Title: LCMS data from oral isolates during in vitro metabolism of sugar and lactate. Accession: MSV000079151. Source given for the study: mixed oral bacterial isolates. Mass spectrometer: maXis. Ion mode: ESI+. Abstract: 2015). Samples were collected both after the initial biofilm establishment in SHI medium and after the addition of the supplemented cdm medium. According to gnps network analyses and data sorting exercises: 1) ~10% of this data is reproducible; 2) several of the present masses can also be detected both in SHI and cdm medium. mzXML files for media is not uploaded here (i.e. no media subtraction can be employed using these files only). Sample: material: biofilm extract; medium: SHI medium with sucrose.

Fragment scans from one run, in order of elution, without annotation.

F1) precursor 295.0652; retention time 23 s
high at m/z 159.027.
mid at m/z 101.059 / 106.025 / 109.101 / 125.071 / 132.098 / 137.047 / 153.035 / 156.977 / 160.028 / 162.054 / 162.999 / 167.039 / 170.019 / 180.954 / 193.005 / 199.108 / 209.004 / 210.111 / 221.020 / 222.076 / 229.032 / 248.145 / 265.022 / 267.045 / 276.010 / 276.145 / 277.150.

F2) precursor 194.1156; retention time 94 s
high at m/z 98.059 / 98.982 / 107.049 / 107.962 / 124.110 / 125.071 / 128.964 / 136.071 / 139.116 / 141.135 / 142.124 / 144.048 / 146.047 / 148.983 / 149.013 / 151.953 / 152.107 / 154.075 / 155.080 / 155.100 / 160.061 / 164.983 / 165.988 / 167.919 / 169.133 / 178.957 / 179.106 / 194.114.

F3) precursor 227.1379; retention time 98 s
high at m/z 181.096.
mid at m/z 100.991 / 104.053 / 113.967 / 122.068 / 125.071 / 142.131 / 143.083 / 153.065 / 153.102 / 154.107 / 154.959 / 158.989 / 166.962 / 169.098 / 170.066 / 182.099 / 182.122 / 183.953 / 184.174 / 184.950 / 185.956 / 186.953 / 202.053 / 225.072 / 227.140.
low at m/z 153.168 / 199.142.

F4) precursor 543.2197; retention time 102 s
high at m/z 283.105 / 284.103.
mid at m/z 107.094 / 130.999 / 135.004 / 155.036 / 198.139 / 210.011 / 240.009 / 272.045 / 279.986 / 285.105 / 285.177 / 299.075 / 301.110 / 305.031 / 306.028 / 316.051 / 337.121 / 345.065 / 349.024 / 351.017 / 377.019 / 395.157 / 413.014 / 453.125 / 484.147 / 519.879.

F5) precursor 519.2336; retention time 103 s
high at m/z 259.114 / 261.122.
mid at m/z 99.065 / 107.051 / 136.092 / 155.083 / 156.082 / 164.069 / 169.939 / 197.122 / 233.131 / 243.024 / 243.747 / 257.931 / 262.126 / 291.010 / 301.076 / 303.020 / 303.034 / 317.098 / 335.090 / 339.003 / 353.099 / 353.932 / 426.096 / 427.118 / 440.950 / 481.173.

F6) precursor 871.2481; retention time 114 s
high at m/z 351.017 / 352.023 / 353.016.
mid at m/z 349.024 / 609.131 / 610.139 / 611.133 / 612.141 / 613.130 / 614.150 / 617.237.
low at m/z 111.134 / 151.057 / 183.199 / 251.088 / 261.131 / 283.088 / 342.905 / 344.700 / 350.783 / 354.022 / 388.053 / 478.134 / 488.083 / 606.219 / 627.019 / 644.004 / 673.169.

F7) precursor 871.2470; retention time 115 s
high at m/z 351.019 / 611.126.
mid at m/z 140.899 / 243.036 / 252.094 / 261.131 / 287.040 / 313.251 / 331.061 / 336.895 / 349.021 / 351.077 / 352.021 / 353.064 / 354.018 / 354.220 / 369.985 / 405.050 / 413.018 / 482.818 / 489.133 / 608.104 / 612.129 / 613.142 / 618.368 / 623.430 / 644.014 / 777.901.

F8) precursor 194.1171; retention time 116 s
high at m/z 98.060 / 107.009 / 107.053 / 108.075 / 112.025 / 115.960 / 116.965 / 121.971 / 133.025 / 135.042 / 137.070 / 141.038 / 143.026 / 148.992 / 149.994 / 152.161 / 154.075 / 161.038 / 164.982 / 169.978 / 175.993 / 192.133 / 194.118.
mid at m/z 141.961 / 150.967 / 169.129.

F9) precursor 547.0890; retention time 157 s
high at m/z 283.020 / 289.002 / 301.031 / 318.997 / 337.009 / 339.005.
mid at m/z 90.937 / 212.015 / 216.232 / 240.983 / 244.996 / 254.974 / 270.992 / 272.990 / 285.022 / 286.770 / 287.009 / 301.083 / 301.107 / 319.995 / 320.991 / 337.110 / 338.012 / 429.924 / 455.994 / 457.073 / 467.282 / 471.425.

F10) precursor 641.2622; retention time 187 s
high at m/z 194.982 / 224.938 / 225.147 / 268.112 / 283.077 / 283.106 / 288.925 / 301.081 / 301.932 / 311.954 / 314.012 / 321.043 / 327.076 / 332.226 / 333.786 / 336.924 / 342.978 / 370.050 / 382.738 / 383.119 / 393.803 / 430.126 / 431.126 / 432.223 / 449.135 / 472.146 / 585.971 / 633.181.

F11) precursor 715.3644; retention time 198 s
high at m/z 295.094 / 313.107 / 331.118 / 332.118 / 505.231 / 523.238.
mid at m/z 158.120 / 195.104 / 233.126 / 248.014 / 285.108 / 299.051 / 303.122 / 304.126 / 314.111 / 317.057 / 319.060 / 335.075 / 354.954 / 363.093 / 417.892 / 470.181 / 492.683 / 503.204 / 503.220 / 506.230 / 509.175 / 524.244.

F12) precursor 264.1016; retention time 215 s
high at m/z 101.971 / 120.080 / 132.078 / 147.041 / 149.092 / 155.995 / 166.089 / 175.137 / 175.956 / 182.868 / 186.969 / 199.086 / 202.096 / 204.059 / 205.099 / 217.072 / 218.048 / 235.088 / 236.071 / 237.126 / 238.975 / 239.037 / 245.042 / 245.129 / 262.095.

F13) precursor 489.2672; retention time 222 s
high at m/z 245.128.
mid at m/z 52.904 / 89.109 / 98.059 / 115.060 / 119.047 / 120.079 / 121.087 / 154.071 / 180.041 / 217.133 / 229.153 / 234.142 / 242.101 / 245.077 / 245.161 / 246.132 / 247.139 / 293.130 / 319.108 / 375.201 / 424.104 / 474.122 / 489.270.
low at m/z 103.055 / 172.117 / 189.139 / 213.162.

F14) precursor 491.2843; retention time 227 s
high at m/z 229.154 / 245.128.
mid at m/z 77.091 / 120.079 / 136.077 / 138.082 / 154.013 / 183.100 / 193.884 / 217.131 / 230.159 / 244.946 / 246.055 / 246.130 / 249.076 / 267.109.
low at m/z 105.077 / 121.086 / 131.050 / 213.119 / 219.145 / 225.070 / 247.013 / 249.123 / 251.104 / 351.141 / 397.152 / 415.705.

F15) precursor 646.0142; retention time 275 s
high at m/z 644.008.
mid at m/z 138.126 / 247.094 / 320.882 / 398.932 / 443.118 / 514.540 / 625.243 / 646.020.
low at m/z 197.128 / 212.887 / 240.077 / 268.108 / 341.089 / 368.843 / 370.965 / 392.738 / 410.984 / 414.275 / 419.209 / 456.504 / 471.162 / 547.243 / 610.194 / 623.261 / 629.166 / 636.888 / 644.311.

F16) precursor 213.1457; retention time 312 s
high at m/z 213.144.
mid at m/z 98.051 / 98.984 / 107.051 / 115.034 / 117.056 / 123.080 / 127.086 / 129.982 / 132.103 / 151.111 / 155.153 / 160.038 / 173.217 / 176.984 / 179.135 / 185.070 / 187.127 / 189.193 / 193.096 / 211.061 / 211.088 / 211.143 / 211.199.

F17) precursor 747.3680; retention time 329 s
high at m/z 233.130 / 376.182 / 632.302.
mid at m/z 129.055 / 136.076 / 185.109 / 200.913 / 214.008 / 231.143 / 234.126 / 261.125 / 262.127 / 279.132 / 300.059 / 344.202 / 345.196 / 358.171 / 373.039 / 376.279 / 377.186 / 469.238 / 559.123 / 582.239 / 604.318 / 633.301 / 633.398 / 708.130 / 747.369.

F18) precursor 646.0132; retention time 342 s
high at m/z 644.010.
mid at m/z 208.171 / 274.042 / 504.123 / 551.252 / 608.829 / 644.093 / 644.212.
low at m/z 140.082 / 157.000 / 299.694 / 312.970 / 361.126 / 365.202 / 412.165 / 448.158 / 458.063 / 500.198 / 512.972 / 544.920 / 577.189 / 583.265 / 597.917 / 601.017 / 603.807 / 609.114 / 641.305 / 643.128.

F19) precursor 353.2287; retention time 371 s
high at m/z 351.217 / 353.229.
mid at m/z 81.073 / 113.062 / 136.933 / 149.012 / 150.072 / 153.092 / 158.966 / 169.080 / 194.020 / 196.991 / 203.049 / 224.098 / 230.026 / 243.204 / 249.940 / 253.083 / 290.251 / 291.054 / 291.129 / 294.142 / 309.152 / 312.931 / 326.264 / 351.036 / 351.184 / 351.405.

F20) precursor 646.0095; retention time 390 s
high at m/z 644.010.
mid at m/z 127.086 / 143.007 / 146.080 / 155.063 / 172.992 / 252.078 / 255.107 / 256.115 / 266.185 / 303.921 / 317.105 / 329.117 / 344.076 / 344.143 / 394.158 / 412.234 / 439.048 / 462.456 / 465.059 / 512.868 / 520.187 / 527.092 / 554.858 / 630.897 / 640.444 / 644.114 / 646.010.

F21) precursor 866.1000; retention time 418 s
high at m/z 245.078.
mid at m/z 136.069 / 136.926 / 246.079 / 264.097 / 369.201 / 465.989 / 524.899 / 567.018 / 644.000 / 645.003 / 652.879 / 811.866.
low at m/z 331.089 / 331.241 / 426.756 / 445.196 / 511.033 / 550.092 / 568.738 / 624.194 / 643.904 / 678.884 / 708.082 / 715.353 / 743.066 / 769.000 / 816.955.

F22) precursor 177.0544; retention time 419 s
high at m/z 149.023.
mid at m/z 104.040 / 121.025 / 122.033 / 123.032 / 130.995 / 146.078 / 148.919 / 149.063 / 150.028 / 151.150.

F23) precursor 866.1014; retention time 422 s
high at m/z 245.078.
mid at m/z 245.130 / 246.082 / 327.040 / 498.706 / 643.998.
low at m/z 131.006 / 146.064 / 170.079 / 175.090 / 190.097 / 245.020 / 263.106 / 287.117 / 309.127 / 466.084 / 472.232 / 482.722 / 493.305 / 506.791 / 517.819 / 523.102 / 629.370 / 645.064 / 649.166 / 664.429 / 670.829 / 744.264.

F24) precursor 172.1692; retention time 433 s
high at m/z 172.169.
mid at m/z 102.089 / 105.906 / 137.128 / 149.024.
low at m/z 93.072 / 131.932.

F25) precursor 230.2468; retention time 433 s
high at m/z 230.246.
mid at m/z 93.038 / 97.999 / 105.067 / 125.077 / 128.953 / 170.907 / 172.167 / 185.899 / 186.863 / 212.235 / 228.236.

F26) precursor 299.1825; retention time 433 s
high at m/z 299.182.
mid at m/z 109.101 / 119.082 / 122.070 / 131.929 / 148.073 / 148.091 / 173.128 / 182.191 / 194.973 / 202.084 / 213.087 / 232.111 / 242.080 / 253.102 / 257.249 / 258.244 / 280.253.
low at m/z 131.161 / 210.867 / 239.243 / 277.008 / 297.365.

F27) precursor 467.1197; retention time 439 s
high at m/z 409.160.
mid at m/z 110.975 / 123.047 / 133.030 / 146.932 / 166.084 / 217.031 / 223.049 / 237.037 / 251.047 / 259.066 / 281.066 / 289.097 / 299.072 / 305.093 / 313.198 / 322.084 / 323.383 / 327.259 / 335.182 / 407.040 / 410.169 / 411.175 / 416.191 / 425.021 / 456.185 / 461.512 / 465.243.

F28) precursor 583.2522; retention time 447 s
high at m/z 583.250.
mid at m/z 190.955 / 227.087 / 238.108 / 251.115 / 267.816 / 284.109 / 291.197 / 292.195 / 295.008 / 312.098 / 343.129 / 383.084 / 387.145 / 389.173 / 402.180 / 404.178 / 430.155 / 461.209 / 480.292 / 491.325 / 496.232 / 509.210 / 521.208 / 522.247 / 539.195 / 553.211 / 554.198.

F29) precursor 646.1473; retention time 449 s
high at m/z 644.010.
mid at m/z 162.079 / 164.923 / 168.984 / 173.097 / 184.074 / 223.109 / 229.171 / 287.181 / 330.858 / 344.320 / 478.182 / 509.350 / 518.814 / 529.011 / 548.127 / 550.144 / 550.830 / 572.989 / 581.244 / 583.203 / 599.999 / 619.179 / 625.541 / 640.097 / 643.682 / 644.188 / 646.142.

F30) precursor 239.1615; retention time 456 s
high at m/z 239.160.
mid at m/z 109.103 / 111.040 / 111.078 / 133.096 / 149.128 / 151.935 / 153.092 / 204.934 / 210.931 / 213.110 / 221.165 / 223.109.
